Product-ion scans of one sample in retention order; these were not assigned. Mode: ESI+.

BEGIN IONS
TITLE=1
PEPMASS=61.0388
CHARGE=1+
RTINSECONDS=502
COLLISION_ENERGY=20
44.2844 999
47.6447 999
50.3442 999
59.4693 999
END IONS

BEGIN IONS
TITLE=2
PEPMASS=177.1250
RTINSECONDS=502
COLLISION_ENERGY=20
41.0376 999
57.9337 160
69.0693 280
77.0375 280
79.0159 328
121.1035 232
131.0467 424
END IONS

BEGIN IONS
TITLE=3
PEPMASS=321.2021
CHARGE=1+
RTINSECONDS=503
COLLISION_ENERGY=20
55.0181 652
81.0678 779
84.0796 957
93.0689 626
115.0535 838
117.0674 660
131.0853 601
133.0999 999
199.1455 626
221.1448 635
END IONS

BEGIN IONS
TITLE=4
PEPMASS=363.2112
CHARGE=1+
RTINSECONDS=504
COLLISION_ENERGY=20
43.0185 720
45.0326 781
55.0535 999
69.0697 612
76.0369 623
84.0795 793
123.0788 932
215.1780 660
251.1970 678
267.1711 878
END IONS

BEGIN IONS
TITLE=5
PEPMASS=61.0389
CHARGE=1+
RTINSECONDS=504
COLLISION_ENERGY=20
44.6869 899
47.4864 999
58.8215 899
END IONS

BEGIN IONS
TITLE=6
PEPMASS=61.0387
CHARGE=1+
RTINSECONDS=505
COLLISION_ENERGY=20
47.9661 999
END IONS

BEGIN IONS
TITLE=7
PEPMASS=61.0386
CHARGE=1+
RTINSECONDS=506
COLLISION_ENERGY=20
51.2673 999
55.1930 999
END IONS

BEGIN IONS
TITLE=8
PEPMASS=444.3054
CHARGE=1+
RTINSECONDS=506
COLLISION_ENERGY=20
57.0694 91
95.0847 75
133.1001 66
147.0817 66
151.0718 122
153.0533 62
203.0682 77
249.1128 66
271.0573 107
444.3051 999
END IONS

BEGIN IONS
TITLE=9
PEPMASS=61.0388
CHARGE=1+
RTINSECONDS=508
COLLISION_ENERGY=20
40.9122 128
53.0024 999
56.8588 128
END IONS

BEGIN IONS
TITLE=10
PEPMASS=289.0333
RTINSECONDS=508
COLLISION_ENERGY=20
43.0176 648
44.0489 999
53.0375 668
57.0783 389
77.0044 355
103.0531 380
117.0677 697
123.0434 346
131.0488 807
149.0548 682
END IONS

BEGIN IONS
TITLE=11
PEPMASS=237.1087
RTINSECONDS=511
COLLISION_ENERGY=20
43.0170 589
45.0324 999
67.0529 401
83.0835 446
117.0667 473
136.0815 616
153.1002 419
178.0837 446
191.0809 482
193.1310 428
END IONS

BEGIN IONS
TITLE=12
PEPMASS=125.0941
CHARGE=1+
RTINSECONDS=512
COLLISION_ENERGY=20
41.0372 999
50.0145 840
58.0381 227
70.0022 204
75.0152 999
75.8805 204
END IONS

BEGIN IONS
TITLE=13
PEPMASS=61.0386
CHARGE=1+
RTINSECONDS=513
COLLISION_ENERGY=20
42.9228 155
43.0175 827
44.0126 999
45.2773 155
46.3999 155
51.9941 241
52.0176 482
54.7827 155
END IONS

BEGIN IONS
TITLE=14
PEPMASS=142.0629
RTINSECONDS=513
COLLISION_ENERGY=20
40.0082 156
63.0218 999
65.0400 174
67.0542 168
86.0132 213
115.0529 693
116.0559 303
120.0179 177
140.0480 207
142.0636 159
END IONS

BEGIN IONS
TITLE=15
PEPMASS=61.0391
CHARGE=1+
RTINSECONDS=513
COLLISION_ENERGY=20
61.0064 999
END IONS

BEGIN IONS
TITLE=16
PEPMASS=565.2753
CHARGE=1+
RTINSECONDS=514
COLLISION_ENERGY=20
55.0259 88
116.0582 60
170.0577 188
267.0712 108
293.1423 281
294.1499 68
389.2449 999
389.2666 64
390.2481 176
565.2737 523
END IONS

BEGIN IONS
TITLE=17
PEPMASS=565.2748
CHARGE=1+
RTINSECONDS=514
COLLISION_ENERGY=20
219.1017 126
293.1449 267
294.1492 117
334.2098 79
389.2217 77
389.2461 999
389.2785 80
390.2265 85
390.2492 281
565.2756 783
END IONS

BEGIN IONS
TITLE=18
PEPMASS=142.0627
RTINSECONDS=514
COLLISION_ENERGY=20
51.0217 295
62.0138 298
63.0224 599
63.8826 136
64.0174 153
65.0402 220
74.0140 98
115.0522 999
140.0682 136
142.0639 423
END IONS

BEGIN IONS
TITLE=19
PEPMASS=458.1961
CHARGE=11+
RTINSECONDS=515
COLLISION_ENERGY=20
60.0794 136
115.0525 248
151.0739 999
152.0749 118
171.0412 150
201.0519 507
247.1284 267
265.1414 314
281.1717 110
414.2955 107
END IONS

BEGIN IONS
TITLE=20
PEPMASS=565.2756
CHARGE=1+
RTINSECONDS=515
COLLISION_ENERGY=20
170.0580 173
293.1420 240
294.1467 137
389.2231 79
389.2451 999
390.1163 59
390.2510 144
391.2510 90
507.2118 60
565.2777 617
END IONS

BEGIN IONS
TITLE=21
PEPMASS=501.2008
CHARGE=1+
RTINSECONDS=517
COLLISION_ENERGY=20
61.0392 711
89.0595 101
132.1007 166
151.0744 999
152.0764 139
182.9232 110
229.1198 186
247.1288 474
265.1402 598
325.1919 292
END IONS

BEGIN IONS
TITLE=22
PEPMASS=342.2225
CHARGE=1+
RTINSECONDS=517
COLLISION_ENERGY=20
41.0384 492
43.0186 381
55.0170 311
55.0534 307
60.0796 516
85.0284 362
141.1238 293
185.0565 506
275.0652 330
342.2245 999
END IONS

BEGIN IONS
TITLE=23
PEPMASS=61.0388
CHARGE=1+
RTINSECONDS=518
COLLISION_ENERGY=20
41.7711 180
43.9825 979
53.9967 999
57.8874 180
END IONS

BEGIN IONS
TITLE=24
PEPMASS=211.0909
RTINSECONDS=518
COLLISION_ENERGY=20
43.0546 571
44.0200 593
45.0331 999
53.0370 692
55.0179 549
55.0529 340
57.0329 779
57.0689 845
155.0828 549
171.1163 417
END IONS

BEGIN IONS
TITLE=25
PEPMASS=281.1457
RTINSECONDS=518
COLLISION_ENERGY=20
41.0376 233
43.0177 753
55.0533 320
133.0888 203
134.0940 626
148.1097 999
175.1222 203
176.1041 273
239.1370 580
253.1511 541
END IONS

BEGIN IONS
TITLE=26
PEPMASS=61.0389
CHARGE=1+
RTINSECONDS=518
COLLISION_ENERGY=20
43.9829 999
45.2350 231
55.3425 231
58.1244 231
END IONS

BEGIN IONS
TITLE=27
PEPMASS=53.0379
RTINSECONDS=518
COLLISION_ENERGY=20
53.0018 999
53.0378 452
END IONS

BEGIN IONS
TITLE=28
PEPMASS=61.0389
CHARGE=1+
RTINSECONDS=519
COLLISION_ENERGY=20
44.3514 272
53.9981 999
END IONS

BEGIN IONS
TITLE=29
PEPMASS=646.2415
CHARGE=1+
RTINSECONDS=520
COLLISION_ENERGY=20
44.0485 24
81.0703 46
103.0526 38
131.0471 999
132.0499 42
141.0154 29
170.0508 32
206.0782 729
207.0842 101
545.2617 25
END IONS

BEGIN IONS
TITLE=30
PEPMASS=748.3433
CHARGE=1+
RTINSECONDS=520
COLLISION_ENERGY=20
103.0538 44
125.0951 31
131.0471 999
132.0502 67
180.0992 31
206.0774 925
207.0829 125
207.1004 28
320.1281 31
405.1527 33
END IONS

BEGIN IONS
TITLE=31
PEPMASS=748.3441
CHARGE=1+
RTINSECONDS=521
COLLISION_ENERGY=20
103.0537 40
131.0470 999
132.0501 40
144.0780 29
206.0781 816
207.0835 73
209.1139 42
215.1409 25
313.2100 36
403.1658 24
END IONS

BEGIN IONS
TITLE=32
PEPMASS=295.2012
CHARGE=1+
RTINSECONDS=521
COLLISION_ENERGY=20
43.0165 516
79.0549 646
128.0596 718
141.0662 529
153.0670 600
157.0980 516
169.0984 548
187.1498 438
239.1430 450
295.2016 999
END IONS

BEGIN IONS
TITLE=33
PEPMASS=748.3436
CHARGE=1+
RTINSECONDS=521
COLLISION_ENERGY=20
131.0474 861
132.0503 57
163.0747 49
180.0970 65
206.0783 999
207.0817 139
207.1022 70
265.1960 47
335.0890 51
371.2239 47
END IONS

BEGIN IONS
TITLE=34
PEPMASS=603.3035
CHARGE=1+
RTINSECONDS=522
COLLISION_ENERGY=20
61.0390 959
277.1910 190
283.1981 341
295.2025 449
302.2172 249
313.2116 999
314.2156 226
331.2225 552
349.2355 205
367.2440 254
END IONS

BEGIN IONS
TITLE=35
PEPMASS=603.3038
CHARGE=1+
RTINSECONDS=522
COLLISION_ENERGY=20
44.0129 343
61.0376 999
185.0940 405
295.2034 659
296.2062 275
301.2137 403
313.2130 719
331.2204 949
349.2315 494
367.2419 390
END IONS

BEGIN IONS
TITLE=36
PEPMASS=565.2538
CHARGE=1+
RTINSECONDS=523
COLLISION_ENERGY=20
56.0195 95
147.0418 95
205.0818 93
313.2102 146
329.1338 223
355.1164 98
389.2247 999
389.2419 240
390.2294 301
565.2556 370
END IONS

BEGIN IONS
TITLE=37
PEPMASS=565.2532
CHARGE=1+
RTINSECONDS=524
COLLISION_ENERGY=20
133.0991 284
137.0584 259
177.0524 202
189.0891 344
236.0977 202
329.1338 410
372.2143 210
389.2258 944
390.2278 459
565.2572 999
END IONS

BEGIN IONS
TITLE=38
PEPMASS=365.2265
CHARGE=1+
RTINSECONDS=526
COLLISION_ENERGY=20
43.0172 481
81.0687 440
120.0793 518
121.0644 575
149.1317 368
253.1558 611
268.1797 621
269.1885 642
347.2204 368
365.2278 999
END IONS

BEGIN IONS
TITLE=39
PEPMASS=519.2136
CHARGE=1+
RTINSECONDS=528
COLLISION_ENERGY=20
102.0883 88
129.0724 72
132.0851 70
199.0195 104
218.1560 64
325.1372 66
343.1832 999
344.1823 166
415.2310 73
519.2104 723
END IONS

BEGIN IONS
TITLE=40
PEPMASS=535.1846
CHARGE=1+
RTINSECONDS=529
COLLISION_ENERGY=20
107.0480 210
133.0629 286
134.0656 91
145.0639 100
159.0785 62
245.0947 66
263.1042 165
281.1133 273
299.1233 999
300.1271 291
END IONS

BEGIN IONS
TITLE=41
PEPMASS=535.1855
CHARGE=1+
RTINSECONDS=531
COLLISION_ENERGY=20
61.0387 50
107.0470 225
133.0628 322
149.0558 57
245.0910 66
263.1049 94
281.1132 315
282.1160 66
299.1235 999
300.1275 166
END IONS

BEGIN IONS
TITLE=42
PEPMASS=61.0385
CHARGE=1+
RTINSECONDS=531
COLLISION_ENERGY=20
40.0820 999
46.3239 999
END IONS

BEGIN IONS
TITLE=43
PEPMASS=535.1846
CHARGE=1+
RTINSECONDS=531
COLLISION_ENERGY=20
61.0389 108
107.0469 241
133.0628 345
145.0622 116
159.0782 81
263.1033 177
281.1128 215
282.1171 85
299.1237 999
300.1262 251
END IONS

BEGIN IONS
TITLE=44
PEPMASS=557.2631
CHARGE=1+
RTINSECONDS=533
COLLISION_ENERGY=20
61.0382 225
199.1452 131
239.1760 180
257.1865 484
285.1814 427
303.1913 999
304.1945 143
321.2004 730
347.2161 449
365.2294 157
END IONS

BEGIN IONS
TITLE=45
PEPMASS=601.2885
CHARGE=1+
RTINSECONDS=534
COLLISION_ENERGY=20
61.0387 999
135.1149 161
253.1938 197
271.2022 207
329.2068 353
331.2191 373
347.2171 655
348.2230 270
349.2246 166
365.2274 765
END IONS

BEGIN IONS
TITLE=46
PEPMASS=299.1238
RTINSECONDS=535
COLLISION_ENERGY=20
41.0381 188
57.0320 184
81.0698 201
105.0685 340
107.0478 995
121.0628 243
133.0622 999
144.0549 192
145.0618 461
263.1053 248
END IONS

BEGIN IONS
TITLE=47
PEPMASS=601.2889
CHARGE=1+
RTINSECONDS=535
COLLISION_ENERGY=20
44.0127 114
61.0388 999
149.1309 141
271.1996 107
329.2057 297
331.2216 264
347.2156 769
348.2229 125
349.2303 137
365.2257 856
END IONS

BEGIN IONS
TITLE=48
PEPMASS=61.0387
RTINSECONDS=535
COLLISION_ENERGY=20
42.2520 999
END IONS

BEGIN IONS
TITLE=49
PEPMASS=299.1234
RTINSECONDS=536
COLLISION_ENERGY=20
53.0381 801
77.0390 281
107.0469 792
115.0532 378
133.0618 999
144.0549 474
157.0980 396
185.1635 281
239.0866 276
254.1162 304
END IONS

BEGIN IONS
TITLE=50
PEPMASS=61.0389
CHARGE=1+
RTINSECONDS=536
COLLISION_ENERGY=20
42.1029 999
43.3274 999
45.5654 999
46.7700 999
53.3773 999
54.0569 999
55.5181 999
59.3022 999
END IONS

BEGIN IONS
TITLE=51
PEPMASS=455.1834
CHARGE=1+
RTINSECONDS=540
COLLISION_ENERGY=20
101.0225 56
103.0523 67
131.0450 61
149.0570 54
168.1365 96
173.0922 44
219.1366 46
278.1711 999
279.1523 280
279.1740 266
END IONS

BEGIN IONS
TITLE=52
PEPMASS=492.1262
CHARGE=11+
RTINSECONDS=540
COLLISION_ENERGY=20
55.0509 573
61.0392 516
135.0433 991
185.1317 549
203.0667 745
221.1481 475
260.0553 483
381.1196 467
445.1069 459
492.1278 999
END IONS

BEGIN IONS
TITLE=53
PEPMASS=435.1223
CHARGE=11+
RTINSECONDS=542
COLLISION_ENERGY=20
41.0375 316
43.0551 256
121.0627 999
139.1109 345
149.0566 578
150.0602 206
223.1644 860
241.0833 262
259.0935 514
259.1255 244
END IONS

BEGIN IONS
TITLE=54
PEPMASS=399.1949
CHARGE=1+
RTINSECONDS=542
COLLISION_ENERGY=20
41.0390 999
43.0539 715
45.0324 772
46.0642 503
53.0379 828
57.0690 463
103.0527 463
111.0428 926
115.0528 471
121.0643 983
END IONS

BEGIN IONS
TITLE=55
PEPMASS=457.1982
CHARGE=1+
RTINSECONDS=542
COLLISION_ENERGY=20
109.0986 39
157.0951 50
161.0936 44
167.0689 42
280.0970 46
281.1678 999
281.2018 50
282.1722 62
289.0309 47
457.1994 482
END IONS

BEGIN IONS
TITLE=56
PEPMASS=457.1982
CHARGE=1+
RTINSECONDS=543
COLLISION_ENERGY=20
71.0117 36
151.0732 37
160.0501 39
245.1521 37
280.1517 43
281.1676 999
282.1712 189
284.1813 40
301.2184 39
457.1973 471
END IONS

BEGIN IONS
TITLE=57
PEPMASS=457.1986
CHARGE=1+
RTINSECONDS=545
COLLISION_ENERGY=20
151.0752 45
199.0221 28
203.1036 29
247.1300 41
265.1388 52
281.0069 36
281.1685 999
282.1738 100
447.6802 28
457.1983 284
END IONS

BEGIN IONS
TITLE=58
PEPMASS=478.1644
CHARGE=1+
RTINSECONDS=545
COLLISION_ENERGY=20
115.0531 107
171.0421 54
201.0523 999
202.0545 79
202.1639 50
302.1378 115
303.1452 52
303.1915 72
304.1448 53
478.1651 175
END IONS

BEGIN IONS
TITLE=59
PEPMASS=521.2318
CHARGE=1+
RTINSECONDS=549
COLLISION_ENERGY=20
102.0884 152
161.0982 128
189.1245 159
225.1261 128
242.1615 135
257.1870 188
345.2043 537
346.2000 301
348.2112 999
521.2321 366
END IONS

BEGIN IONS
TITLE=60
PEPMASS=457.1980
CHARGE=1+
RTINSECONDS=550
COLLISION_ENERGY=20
95.0131 51
106.0713 47
107.0897 47
151.0737 140
200.9851 46
245.1124 69
247.1313 49
281.1692 999
282.1730 66
457.1951 334
END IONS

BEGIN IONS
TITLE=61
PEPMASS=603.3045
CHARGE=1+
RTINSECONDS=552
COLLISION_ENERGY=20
61.0385 802
253.1926 273
283.2019 268
295.2015 232
301.2109 344
313.2107 310
331.2221 999
332.2247 503
349.2327 621
350.2344 246
END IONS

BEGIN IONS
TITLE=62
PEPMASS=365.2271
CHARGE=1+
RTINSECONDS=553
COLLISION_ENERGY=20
53.0378 999
117.0674 503
130.0744 649
143.0879 541
145.0978 630
149.1306 719
187.1095 535
283.2002 643
284.2086 516
329.2104 636
END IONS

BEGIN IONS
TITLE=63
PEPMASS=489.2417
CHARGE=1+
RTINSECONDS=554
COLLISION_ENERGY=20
107.0844 475
133.0978 636
145.0965 678
149.1281 566
157.1015 510
271.2054 503
297.2159 524
313.1412 573
313.1922 971
315.2293 999
END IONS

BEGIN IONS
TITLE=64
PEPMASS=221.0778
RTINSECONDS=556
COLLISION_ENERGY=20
43.0171 999
53.0376 521
55.0182 460
67.0530 424
78.0425 380
83.0967 583
92.0627 575
161.1319 407
173.0621 354
178.0772 362
END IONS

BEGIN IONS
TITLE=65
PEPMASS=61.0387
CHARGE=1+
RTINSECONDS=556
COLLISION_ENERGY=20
43.9897 999
55.3262 230
59.0193 230
END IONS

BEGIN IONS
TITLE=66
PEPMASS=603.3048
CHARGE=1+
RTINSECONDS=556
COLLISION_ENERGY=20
61.0381 372
253.1922 285
295.2018 212
301.2133 287
313.2126 497
330.2107 200
331.2230 999
347.2195 273
349.2325 371
365.2262 308
END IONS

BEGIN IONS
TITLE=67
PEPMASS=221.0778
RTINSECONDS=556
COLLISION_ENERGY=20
40.0176 972
43.0174 472
53.0368 756
81.0689 999
115.0542 459
117.0695 338
127.0503 702
148.0727 621
161.1360 486
177.1220 837
END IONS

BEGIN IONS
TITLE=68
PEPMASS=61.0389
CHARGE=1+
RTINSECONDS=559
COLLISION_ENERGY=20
40.2055 999
47.1059 999
47.4171 999
47.7380 999
52.7544 999
END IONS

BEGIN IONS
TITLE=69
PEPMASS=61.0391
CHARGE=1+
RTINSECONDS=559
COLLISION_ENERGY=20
49.2352 999
55.7854 999
END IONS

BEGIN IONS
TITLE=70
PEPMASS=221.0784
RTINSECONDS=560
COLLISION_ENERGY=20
51.0222 865
69.0689 611
74.9522 611
115.0520 999
138.0885 641
143.0452 820
161.0578 745
174.0648 879
175.1468 611
179.0852 611
END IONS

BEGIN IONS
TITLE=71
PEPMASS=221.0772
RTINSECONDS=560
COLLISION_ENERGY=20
43.0411 549
105.0684 575
115.0512 999
117.9348 437
119.0475 549
119.0832 637
139.0324 674
143.0846 437
153.1124 649
160.0586 450
END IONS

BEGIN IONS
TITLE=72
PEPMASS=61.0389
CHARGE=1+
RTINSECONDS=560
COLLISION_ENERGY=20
51.5287 999
END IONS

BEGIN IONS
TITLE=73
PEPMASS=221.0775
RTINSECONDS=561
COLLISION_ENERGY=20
41.0372 428
43.0170 831
55.0172 747
67.0543 898
83.0852 395
105.0686 999
116.0555 395
119.0458 420
146.1047 487
161.0656 462
END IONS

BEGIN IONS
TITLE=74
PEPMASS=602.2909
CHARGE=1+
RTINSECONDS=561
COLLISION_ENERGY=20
126.0519 201
133.1004 105
138.0532 643
139.0551 107
186.0733 392
204.0839 999
283.2369 160
329.2078 198
347.2185 427
365.2283 382
END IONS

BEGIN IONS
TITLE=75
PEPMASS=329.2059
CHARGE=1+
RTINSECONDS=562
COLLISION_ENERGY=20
43.0172 420
55.0533 383
81.0696 274
85.0257 428
95.0837 238
143.0826 283
149.1288 311
249.1594 215
269.1856 283
329.2047 999
END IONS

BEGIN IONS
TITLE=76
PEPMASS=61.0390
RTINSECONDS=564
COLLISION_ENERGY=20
50.0146 999
50.6927 999
54.2964 999
END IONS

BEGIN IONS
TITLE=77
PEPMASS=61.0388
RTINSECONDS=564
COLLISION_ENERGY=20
61.0063 999
END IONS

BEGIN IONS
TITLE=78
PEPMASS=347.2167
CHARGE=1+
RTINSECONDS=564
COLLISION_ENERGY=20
41.0387 763
44.0126 618
46.0656 685
53.0013 999
57.0336 730
70.0637 606
75.0246 651
171.1140 618
203.1056 786
329.2092 606
END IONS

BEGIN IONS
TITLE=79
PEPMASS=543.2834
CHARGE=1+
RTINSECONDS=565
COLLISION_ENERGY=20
61.0387 999
157.1022 129
159.1140 147
253.1918 161
271.2019 603
272.2055 190
289.2113 270
305.2079 132
330.2099 129
465.2443 170
END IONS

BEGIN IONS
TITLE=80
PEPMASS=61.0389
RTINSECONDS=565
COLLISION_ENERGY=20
54.1517 999
58.9215 999
END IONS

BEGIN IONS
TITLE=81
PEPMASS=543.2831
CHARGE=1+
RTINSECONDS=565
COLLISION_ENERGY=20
44.0493 120
61.0392 999
61.0460 327
175.1443 240
189.1234 128
253.1914 609
271.2036 415
289.2161 290
429.2229 253
447.2321 251
END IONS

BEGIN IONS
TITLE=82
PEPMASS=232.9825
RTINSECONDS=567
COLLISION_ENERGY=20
43.0181 886
53.0377 848
55.0507 735
132.0122 923
150.0742 999
158.0661 942
169.0981 659
173.0574 961
177.1201 980
188.0685 867
END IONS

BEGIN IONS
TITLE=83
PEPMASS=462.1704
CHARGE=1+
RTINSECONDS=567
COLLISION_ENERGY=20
115.0512 115
137.0576 397
171.0424 97
185.1307 84
203.0677 529
253.1911 112
271.2045 94
286.1395 563
288.1562 999
447.2332 161
END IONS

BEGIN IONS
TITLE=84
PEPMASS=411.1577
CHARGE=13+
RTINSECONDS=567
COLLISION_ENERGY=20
43.0527 397
45.0326 596
53.0381 453
59.0484 348
98.9740 348
134.0938 385
135.0788 440
136.1106 348
235.1290 999
385.1771 360
END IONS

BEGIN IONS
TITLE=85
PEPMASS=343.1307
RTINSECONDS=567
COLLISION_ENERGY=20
76.0190 546
131.0465 495
135.0424 521
139.0726 495
141.0677 546
147.9827 717
215.0699 469
237.1039 495
307.0937 999
327.1195 555
END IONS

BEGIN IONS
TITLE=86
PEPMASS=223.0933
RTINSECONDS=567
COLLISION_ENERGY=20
41.0394 639
43.0176 416
43.0538 400
53.0374 919
67.0529 519
121.0654 448
131.0950 464
133.0278 392
149.0205 999
164.1584 424
END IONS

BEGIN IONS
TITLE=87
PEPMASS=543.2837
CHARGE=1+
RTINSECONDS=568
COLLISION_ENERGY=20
61.0392 999
141.0186 98
171.1126 145
175.1473 66
253.1912 193
271.2010 390
289.2119 228
307.2189 153
429.2213 66
447.2283 85
END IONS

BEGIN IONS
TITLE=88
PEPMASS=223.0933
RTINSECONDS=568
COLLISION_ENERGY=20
41.0381 950
53.0381 999
57.0687 406
59.0497 560
68.0568 471
69.0688 520
77.0374 414
79.0562 479
121.0640 463
149.0208 804
END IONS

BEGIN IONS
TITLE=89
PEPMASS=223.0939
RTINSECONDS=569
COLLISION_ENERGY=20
53.0369 999
54.0418 736
55.0540 694
65.0401 749
71.0844 805
79.0508 833
121.0624 943
148.0631 666
164.0515 597
177.0815 943
END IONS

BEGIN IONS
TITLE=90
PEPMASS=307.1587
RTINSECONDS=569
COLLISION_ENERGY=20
43.0176 712
69.0703 475
119.0372 594
119.0848 504
121.0625 514
186.0052 455
189.0658 623
224.0738 524
290.1343 594
307.1575 999
END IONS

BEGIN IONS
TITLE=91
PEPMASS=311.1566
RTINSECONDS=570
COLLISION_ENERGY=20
41.0378 231
56.0464 231
81.0353 198
123.0259 198
130.0477 707
137.0941 999
147.0742 198
156.1356 216
182.1143 191
201.0895 206
END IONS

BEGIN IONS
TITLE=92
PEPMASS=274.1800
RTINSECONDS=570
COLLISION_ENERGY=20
53.0377 791
55.0536 988
61.0398 556
95.0841 486
135.1153 999
137.1315 775
138.1332 486
161.1285 700
173.0952 502
179.1390 518
END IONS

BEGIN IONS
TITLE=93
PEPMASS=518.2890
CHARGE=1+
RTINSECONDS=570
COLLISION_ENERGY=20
95.0485 259
121.0994 379
145.0626 331
149.1314 259
159.0774 271
173.1305 259
181.0614 247
218.1165 313
342.2595 999
518.2939 361
END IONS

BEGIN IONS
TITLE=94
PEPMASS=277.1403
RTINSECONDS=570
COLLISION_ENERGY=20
41.0371 669
44.0491 700
53.0378 577
54.0397 598
87.0675 711
103.0514 515
138.0559 525
203.1011 679
213.1231 999
259.2024 659
END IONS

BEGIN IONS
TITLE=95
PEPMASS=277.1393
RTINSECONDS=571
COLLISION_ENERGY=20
41.0379 677
43.0536 387
55.0528 748
114.0911 432
128.0600 393
139.0762 464
146.0639 367
165.0884 999
217.1173 548
233.1507 387
END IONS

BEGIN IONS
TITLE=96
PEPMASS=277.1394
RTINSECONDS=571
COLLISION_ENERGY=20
55.0537 756
67.0531 398
105.0675 479
142.0849 425
149.0938 675
158.1052 405
165.0883 999
183.0791 412
199.1092 486
241.1185 533
END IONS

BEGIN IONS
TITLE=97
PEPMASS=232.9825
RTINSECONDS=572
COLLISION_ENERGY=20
51.0224 671
55.0517 699
57.0317 685
67.0591 657
85.0642 999
117.0681 985
128.0602 714
161.0879 828
163.0407 771
188.1054 714
END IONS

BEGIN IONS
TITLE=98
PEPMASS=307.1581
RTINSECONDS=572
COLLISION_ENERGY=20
41.0382 999
41.0468 475
43.0167 483
43.0546 532
55.0177 549
55.0528 442
56.0548 450
69.0012 434
142.0301 500
307.1600 950
END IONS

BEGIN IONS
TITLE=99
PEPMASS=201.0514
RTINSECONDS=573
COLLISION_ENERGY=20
43.0184 686
55.0532 790
57.0737 999
65.0385 716
67.0550 626
115.0702 552
127.0508 552
128.0555 760
145.0984 522
159.0778 611
END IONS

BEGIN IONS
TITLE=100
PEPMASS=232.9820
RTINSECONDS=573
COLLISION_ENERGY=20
43.0167 709
44.0565 724
53.0379 970
57.0721 854
67.0540 941
115.0580 782
125.0214 999
145.0809 695
173.1255 825
191.1380 796
END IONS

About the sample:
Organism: Homo sapiens
Mass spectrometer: Bruker TIMS tof MS
This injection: material: urine; extract: FASP filtrate; factor: Metabolite peak Area; sample source: Urine; chromatography: Reversed phase; Bruker Intensity Solo 1.8 C18-2 (2.1 × 100 mm 1.8 μm 90 Å)
Title: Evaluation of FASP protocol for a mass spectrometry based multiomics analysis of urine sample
